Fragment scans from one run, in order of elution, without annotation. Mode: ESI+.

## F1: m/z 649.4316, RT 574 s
(649.4302 : 100)|(647.4448 : 47)|(646.4728 : 16)|(632.4355 : 3)|(631.4182 : 4)|(629.4073 : 3)|(589.4172 : 2)|(551.3907 : 2)|(535.3684 : 2)|(533.3714 : 4)|(531.3631 : 2)|(494.3530 : 5)|(493.3517 : 13)|(477.3519 : 2)|(367.1722 : 2)|(365.1585 : 3)|(323.1433 : 4)|(319.1803 : 4)|(318.1775 : 7)|(317.1722 : 14)|(253.1034 : 2)|(251.0893 : 4)|(223.0934 : 5)|(211.0938 : 3)|(179.0701 : 2)|(167.1077 : 2)|(140.0681 : 10)|(123.0416 : 3)

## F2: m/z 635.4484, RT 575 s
(635.4478 : 100)|(633.4344 : 97)|(633.1503 : 35)|(632.4365 : 7)|(329.2408 : 5)

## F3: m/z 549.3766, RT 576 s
(549.3763 : 100)|(547.3952 : 21)|(546.4830 : 1)|(546.3942 : 2)|(533.3984 : 1)|(531.3701 : 3)|(487.3388 : 1)|(475.3677 : 2)|(393.2963 : 1)|(341.3061 : 1)|(299.3476 : 1)|(298.3469 : 7)|(296.3332 : 1)|(293.1699 : 2)|(293.1360 : 1)|(291.1532 : 4)|(265.1039 : 1)|(249.1429 : 1)|(235.1291 : 1)|(233.1140 : 2)|(211.0915 : 5)|(209.0762 : 4)|(207.0986 : 1)|(197.0787 : 2)|(193.0836 : 1)|(189.0907 : 1)|(181.0859 : 1)|(179.0696 : 2)|(140.0703 : 1)|(133.1024 : 1)|(95.0478 : 1)

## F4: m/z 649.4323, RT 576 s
(649.4303 : 100)|(647.4432 : 51)|(646.4670 : 31)|(646.3749 : 3)|(631.4233 : 3)|(549.3934 : 2)|(533.3838 : 4)|(531.3638 : 3)|(507.3660 : 3)|(494.3595 : 4)|(493.3505 : 12)|(475.3385 : 3)|(450.3300 : 3)|(449.3267 : 15)|(391.2061 : 5)|(365.1912 : 3)|(348.2254 : 5)|(347.2198 : 5)|(320.2001 : 3)|(319.1843 : 6)|(318.1758 : 18)|(317.1703 : 16)|(306.2071 : 3)|(293.1760 : 3)|(291.1626 : 5)|(277.1387 : 3)|(265.1095 : 2)|(251.0866 : 6)|(223.0941 : 3)|(197.0786 : 3)|(181.0830 : 3)|(179.0673 : 6)|(165.0874 : 3)|(149.0956 : 5)|(140.0668 : 4)|(123.0416 : 3)

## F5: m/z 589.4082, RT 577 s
(589.4059 : 67)|(587.5486 : 100)|(587.3936 : 27)|(450.3282 : 12)|(449.3225 : 26)|(335.1812 : 16)|(334.1718 : 10)|(333.1657 : 36)|(331.1471 : 6)|(243.1311 : 4)|(233.1139 : 9)

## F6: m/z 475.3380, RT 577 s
(475.3405 : 100)|(473.3541 : 32)|(221.1049 : 12)|(220.1026 : 15)|(219.0983 : 33)|(197.0800 : 8)|(123.0429 : 11)

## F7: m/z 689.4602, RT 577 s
(689.4659 : 100)|(687.4680 : 61)|(687.3528 : 5)|(686.4658 : 18)|(619.3987 : 5)|(551.4020 : 5)|(549.3936 : 4)|(533.3788 : 5)|(450.3337 : 4)|(449.3239 : 16)|(435.2437 : 5)|(433.3299 : 4)|(433.2298 : 6)|(431.2037 : 6)|(429.3033 : 4)|(409.2559 : 3)|(407.2024 : 8)|(391.2509 : 4)|(389.2290 : 11)|(363.2119 : 4)|(361.2390 : 4)|(347.2163 : 10)|(347.1845 : 15)|(335.1851 : 6)|(333.1693 : 16)|(317.1707 : 6)|(267.1224 : 4)|(249.1099 : 6)|(227.1270 : 4)|(223.1053 : 4)|(193.1235 : 4)|(183.1017 : 5)|(179.1017 : 3)

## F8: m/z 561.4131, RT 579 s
(561.4109 : 80)|(559.5209 : 6)|(559.3923 : 28)|(327.3369 : 7)|(323.2510 : 5)|(322.2424 : 10)|(321.2408 : 38)|(310.3107 : 36)|(309.3256 : 9)|(307.1828 : 6)|(305.1686 : 5)|(299.3076 : 9)|(282.2789 : 57)|(281.2975 : 9)|(264.1634 : 16)|(263.1608 : 100)|(261.1425 : 6)|(233.1148 : 5)|(223.0931 : 4)|(149.1315 : 4)

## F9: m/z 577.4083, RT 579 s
(577.4047 : 100)|(575.3980 : 50)|(575.3039 : 2)|(574.4202 : 7)|(574.3778 : 7)|(518.3949 : 2)|(459.3455 : 2)|(459.3055 : 2)|(322.1707 : 2)|(321.2378 : 2)|(321.1676 : 13)|(319.1480 : 3)|(293.1349 : 3)|(291.1527 : 4)|(267.1221 : 2)|(263.1617 : 6)|(235.1306 : 3)|(221.1165 : 3)|(211.0932 : 5)|(197.0772 : 2)|(195.1010 : 4)|(153.0543 : 2)|(151.1127 : 3)|(125.0949 : 3)|(121.0988 : 3)|(105.0697 : 3)|(101.0649 : 2)|(93.0702 : 2)

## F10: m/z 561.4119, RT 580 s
(561.4127 : 60)|(559.5111 : 9)|(559.4003 : 15)|(327.3334 : 7)|(322.2416 : 5)|(321.2402 : 30)|(311.3118 : 6)|(310.3102 : 39)|(309.3240 : 5)|(299.3032 : 8)|(283.2810 : 4)|(282.2797 : 35)|(281.2948 : 5)|(264.1634 : 11)|(263.1614 : 100)|(261.1458 : 6)

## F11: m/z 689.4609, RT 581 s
(689.4636 : 100)|(687.4706 : 34)|(686.5030 : 6)|(686.4626 : 7)|(671.4365 : 3)|(651.4730 : 3)|(633.4553 : 3)|(631.4154 : 4)|(573.3663 : 6)|(533.3823 : 10)|(507.3658 : 4)|(449.3247 : 6)|(435.2242 : 4)|(434.2227 : 4)|(433.2155 : 3)|(431.1931 : 3)|(407.2451 : 5)|(405.1989 : 3)|(391.2115 : 3)|(389.2286 : 4)|(387.2014 : 3)|(363.2152 : 3)|(349.2002 : 4)|(347.2201 : 5)|(347.1790 : 6)|(335.1828 : 3)|(333.2045 : 4)|(333.1643 : 8)|(267.1182 : 4)|(261.1451 : 5)|(249.1034 : 4)|(223.0912 : 5)|(193.0814 : 5)|(165.0915 : 4)|(133.1002 : 5)|(125.0585 : 4)

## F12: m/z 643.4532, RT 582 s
(643.4542 : 74)|(641.4395 : 32)|(640.4208 : 11)|(513.3498 : 5)|(491.3415 : 7)|(411.3662 : 13)|(350.2749 : 7)|(349.2725 : 9)|(348.2223 : 8)|(347.2173 : 39)|(345.1990 : 16)|(343.2245 : 6)|(319.1865 : 13)|(318.1763 : 19)|(317.1727 : 100)|(315.1537 : 12)|(312.2928 : 7)|(291.1513 : 6)|(283.2586 : 5)|(211.1275 : 5)|(195.1009 : 6)|(171.1016 : 6)|(159.1141 : 5)|(153.0938 : 5)|(139.0731 : 5)|(137.0509 : 5)|(95.0843 : 5)|(91.0533 : 5)

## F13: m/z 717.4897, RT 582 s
(717.4926 : 100)|(715.4745 : 62)|(714.5064 : 10)|(600.4233 : 3)|(599.4241 : 7)|(578.4090 : 4)|(577.4097 : 5)|(562.4269 : 4)|(550.3847 : 4)|(461.2551 : 3)|(447.2888 : 4)|(434.2200 : 4)|(433.2155 : 6)|(417.2573 : 7)|(401.2319 : 9)|(389.2316 : 4)|(361.2363 : 3)|(333.1646 : 4)|(167.1078 : 5)

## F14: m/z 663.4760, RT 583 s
(663.4794 : 79)|(661.4607 : 100)|(660.4539 : 24)|(607.4183 : 4)|(411.3609 : 4)|(407.2449 : 6)|(405.2253 : 6)|(379.2105 : 4)|(377.2056 : 4)|(333.1740 : 4)|(311.2945 : 23)|(307.1880 : 6)|(263.1630 : 5)|(251.1292 : 4)|(249.1098 : 5)|(193.0833 : 6)|(181.0822 : 6)|(167.1062 : 4)|(149.0968 : 4)|(135.1154 : 5)

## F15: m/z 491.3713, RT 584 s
(491.3719 : 28)|(489.3557 : 50)|(488.8306 : 5)|(236.1322 : 5)|(235.1297 : 25)|(234.1189 : 13)|(233.1143 : 100)|(209.1217 : 6)|(191.1070 : 4)|(189.0888 : 6)|(184.8853 : 6)|(163.1105 : 4)|(161.0974 : 7)|(149.0953 : 7)|(105.0695 : 5)

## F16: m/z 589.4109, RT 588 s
(589.4094 : 100)|(587.5480 : 69)|(587.4244 : 12)|(587.3957 : 15)|(533.3783 : 4)|(377.3029 : 4)|(335.1771 : 6)|(334.1707 : 8)|(333.1669 : 50)|(315.1620 : 3)|(263.1626 : 9)|(233.1166 : 3)|(151.0750 : 3)

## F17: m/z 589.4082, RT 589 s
(589.4072 : 100)|(587.5480 : 53)|(587.3951 : 13)|(377.2971 : 4)|(349.2658 : 2)|(335.1797 : 3)|(334.1703 : 9)|(333.1676 : 40)|(331.1505 : 5)|(307.1902 : 2)|(264.1602 : 3)|(263.1606 : 13)|(233.1134 : 6)

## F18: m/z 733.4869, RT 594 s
(731.5040 : 100)|(730.5329 : 32)|(730.4763 : 28)|(674.4738 : 8)|(633.4606 : 9)|(577.3890 : 8)|(575.4246 : 9)|(565.3985 : 13)|(562.4238 : 7)|(561.4060 : 9)|(551.3940 : 8)|(535.3942 : 15)|(532.4431 : 7)|(521.3875 : 7)|(519.3716 : 10)|(489.3407 : 7)|(478.3574 : 13)|(477.3506 : 26)|(463.3300 : 7)|(451.2267 : 7)|(449.2064 : 7)|(433.3265 : 7)|(389.3021 : 8)|(345.2167 : 8)|(333.1297 : 8)|(307.1475 : 13)|(305.1392 : 11)|(291.1586 : 7)|(263.1259 : 12)|(249.1048 : 12)|(235.0898 : 8)|(223.0962 : 10)|(156.1037 : 8)|(151.1112 : 11)|(123.0414 : 11)

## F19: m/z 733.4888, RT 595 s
(733.4879 : 100)|(731.4708 : 70)|(730.5286 : 25)|(730.4896 : 19)|(729.5175 : 6)|(591.4269 : 5)|(575.4205 : 8)|(535.3975 : 5)|(534.3834 : 6)|(533.3787 : 10)|(519.3648 : 7)|(478.3662 : 6)|(477.3546 : 17)|(475.3316 : 5)|(451.2373 : 6)|(449.2123 : 5)|(448.2737 : 9)|(447.2730 : 5)|(431.2740 : 5)|(407.2077 : 5)|(402.2350 : 5)|(401.2271 : 7)|(347.1642 : 5)|(335.1482 : 5)|(319.1839 : 6)|(307.1505 : 6)|(305.1364 : 14)|(251.1274 : 6)|(237.1061 : 6)|(235.1284 : 5)|(223.1287 : 6)|(207.1329 : 5)|(207.0978 : 6)|(151.0719 : 8)|(149.0546 : 11)|(123.0421 : 14)

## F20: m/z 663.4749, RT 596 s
(663.4748 : 78)|(661.4631 : 100)|(660.4550 : 18)|(605.4134 : 5)|(505.3777 : 4)|(405.2342 : 9)|(377.1912 : 6)|(363.2104 : 5)|(361.2374 : 5)|(311.2967 : 16)|(291.1552 : 4)|(277.1399 : 10)|(263.1253 : 7)|(193.0807 : 4)|(181.0772 : 4)|(149.0941 : 5)|(133.0993 : 5)|(109.0983 : 4)

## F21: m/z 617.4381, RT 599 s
(617.4383 : 100)|(615.4241 : 29)|(614.4239 : 2)|(558.0140 : 17)|(540.0049 : 57)|(477.9899 : 17)|(477.3550 : 2)|(475.9930 : 10)|(457.9891 : 3)|(455.9868 : 7)|(427.3545 : 6)|(415.9720 : 8)|(413.9775 : 6)|(411.3582 : 4)|(409.3493 : 3)|(395.9662 : 3)|(393.9716 : 13)|(373.9676 : 3)|(359.1795 : 2)|(351.9614 : 3)|(335.1828 : 3)|(333.1667 : 9)|(331.9543 : 6)|(331.1534 : 5)|(311.9504 : 3)|(289.9442 : 3)|(269.9384 : 3)|(261.1461 : 3)|(247.9313 : 2)|(245.9351 : 2)

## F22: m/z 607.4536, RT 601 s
(607.4518 : 100)|(605.4395 : 55)|(605.3240 : 3)|(604.4612 : 7)|(604.4258 : 8)|(549.4055 : 2)|(547.3919 : 3)|(545.4114 : 2)|(415.2769 : 3)|(402.3089 : 3)|(363.1856 : 2)|(331.2217 : 2)|(323.1847 : 3)|(322.1716 : 4)|(321.1676 : 10)|(307.1466 : 4)|(305.1710 : 3)|(284.2697 : 3)|(283.2667 : 3)|(279.1502 : 2)|(265.1382 : 4)|(235.1296 : 3)|(223.0937 : 2)|(183.0998 : 4)|(181.0814 : 2)|(165.0904 : 4)|(163.0716 : 3)|(149.0950 : 5)|(137.0963 : 5)|(133.1023 : 3)|(111.0817 : 3)|(109.0990 : 2)|(109.0664 : 4)|(101.0688 : 3)

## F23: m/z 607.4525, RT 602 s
(607.4530 : 100)|(605.4363 : 75)|(604.4271 : 20)|(449.3170 : 4)|(415.2802 : 3)|(349.2009 : 5)|(335.1780 : 4)|(323.1792 : 5)|(321.1682 : 14)|(319.1627 : 4)|(283.2635 : 7)|(237.1059 : 3)|(221.1175 : 3)|(201.1249 : 3)|(193.0830 : 3)|(167.1052 : 3)|(167.0701 : 4)|(149.0947 : 3)|(123.0403 : 3)

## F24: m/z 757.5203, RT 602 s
(757.5188 : 100)|(755.5167 : 24)|(754.4627 : 8)|(617.4304 : 5)|(591.4411 : 5)|(533.3806 : 6)|(521.3801 : 4)|(503.3052 : 8)|(501.2845 : 11)|(437.2130 : 4)|(429.2639 : 6)|(417.2252 : 5)|(335.1834 : 4)|(323.1450 : 4)|(299.1571 : 6)|(184.0758 : 4)|(143.0746 : 4)|(123.0799 : 4)

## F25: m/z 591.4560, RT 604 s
(589.5391 : 5)|(589.4081 : 73)|(588.5499 : 22)|(588.4252 : 14)|(533.3925 : 4)|(351.2921 : 5)|(333.1664 : 6)|(319.1917 : 4)|(309.1745 : 7)|(307.1873 : 17)|(307.1474 : 7)|(305.1690 : 7)|(305.1362 : 10)|(291.1521 : 5)|(281.1657 : 7)|(264.1650 : 15)|(263.1605 : 100)|(223.0937 : 5)|(183.0988 : 10)|(123.0428 : 4)|(107.0862 : 4)

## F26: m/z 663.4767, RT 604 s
(663.4729 : 62)|(661.4650 : 100)|(660.4534 : 15)|(407.2339 : 4)|(405.2214 : 7)|(404.2470 : 5)|(403.2413 : 4)|(311.2948 : 14)|(111.0802 : 4)

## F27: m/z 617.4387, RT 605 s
(617.4365 : 100)|(615.4236 : 22)|(614.4201 : 4)|(558.0169 : 16)|(541.0114 : 4)|(540.0067 : 54)|(478.3578 : 3)|(477.9879 : 21)|(477.3574 : 6)|(475.9932 : 13)|(457.9821 : 3)|(455.9848 : 12)|(415.9734 : 11)|(413.9792 : 9)|(412.3643 : 7)|(411.3611 : 14)|(395.9632 : 3)|(393.9684 : 11)|(361.1983 : 8)|(353.9540 : 4)|(351.9602 : 5)|(335.1839 : 3)|(334.1677 : 7)|(333.1672 : 31)|(333.1289 : 2)|(331.9553 : 8)|(331.1510 : 3)|(329.9580 : 3)|(309.9539 : 2)|(292.9206 : 2)|(290.9256 : 2)|(289.9448 : 3)|(287.9471 : 3)|(269.9358 : 5)|(261.1450 : 3)|(125.9898 : 3)

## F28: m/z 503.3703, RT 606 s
(503.3696 : 100)|(501.3730 : 13)|(237.1073 : 3)|(235.1281 : 6)|(221.1092 : 3)|(220.1033 : 8)|(219.0981 : 58)|(197.0774 : 3)|(184.8859 : 4)|(161.0954 : 3)|(107.0851 : 7)|(99.0447 : 3)

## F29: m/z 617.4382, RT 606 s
(617.4390 : 100)|(615.4205 : 33)|(558.0170 : 25)|(540.0074 : 71)|(478.3565 : 5)|(477.9891 : 31)|(477.3557 : 8)|(475.9955 : 18)|(459.3462 : 4)|(457.9839 : 5)|(455.9886 : 14)|(415.9718 : 12)|(413.9758 : 14)|(412.3639 : 6)|(411.3593 : 14)|(395.9653 : 4)|(393.9712 : 17)|(393.3535 : 4)|(373.9636 : 4)|(361.1978 : 11)|(359.1832 : 5)|(351.9602 : 8)|(349.9663 : 4)|(335.1760 : 5)|(334.1710 : 11)|(333.9505 : 4)|(333.1672 : 47)|(331.9519 : 10)|(331.1504 : 7)|(329.9562 : 4)|(291.9381 : 5)|(289.9431 : 4)|(261.1469 : 5)|(233.1160 : 4)|(168.0026 : 4)|(125.9895 : 4)

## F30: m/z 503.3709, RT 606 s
(503.3686 : 100)|(501.3762 : 10)|(249.1440 : 3)|(220.1016 : 9)|(219.0988 : 59)|(217.0890 : 6)|(184.8882 : 3)|(181.0835 : 3)|(93.0682 : 3)

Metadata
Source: Homo sapiens
Mass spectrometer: maXis
Preparation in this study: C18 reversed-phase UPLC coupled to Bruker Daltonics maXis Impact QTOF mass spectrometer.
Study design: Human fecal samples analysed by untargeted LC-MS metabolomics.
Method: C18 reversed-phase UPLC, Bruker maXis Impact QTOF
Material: feces
Project: ONR - Human- QTOF
Keywords: human, fecal
